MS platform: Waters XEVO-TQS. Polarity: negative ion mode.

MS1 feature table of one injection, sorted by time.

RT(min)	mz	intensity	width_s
3.91	132.785	1.6e6	16
3.91	97.114	1.2e6	8
3.91	233.002	9.7e5	18
3.94	60.674	1.8e6	14
3.94	60.994	1.4e6	22
3.94	325.463	1.1e6	33
3.94	283.139	9.1e5	12
3.94	172.488	8.5e5	12
3.98	126.765	1.8e6	14
3.98	516.580	1.5e6	12
3.98	60.866	1.4e6	71
3.98	682.586	7.9e5	18
4.01	94.489	1.4e6	33
4.01	227.431	9.6e5	29
4.01	123.819	8.2e5	20
4.04	95.001	2.6e6	18
4.04	94.617	2.1e6	14
4.04	127.149	1.0e6	29
4.08	95.257	1.5e6	43
4.08	126.957	9.8e5	22
4.08	742.636	9.3e5	10
4.08	173.257	8.2e5	24
4.08	97.050	6.7e5	16
4.11	117.095	1.2e6	16
4.11	297.034	1.1e6	14
4.11	324.630	9.5e5	16
4.15	136.051	1.3e6	24
4.15	225.125	9.5e5	16
4.15	162.883	7.0e5	10
4.18	232.938	1.2e6	24
4.18	282.947	9.5e5	27
4.18	665.941	8.8e5	10
4.18	190.931	8.6e5	16
4.18	190.995	6.3e5	10
4.21	135.795	2.1e6	20
4.21	136.115	1.2e6	33
4.21	147.962	9.7e5	35
4.21	224.869	8.9e5	24
4.25	324.695	1.6e6	29
4.25	60.546	1.1e6	20
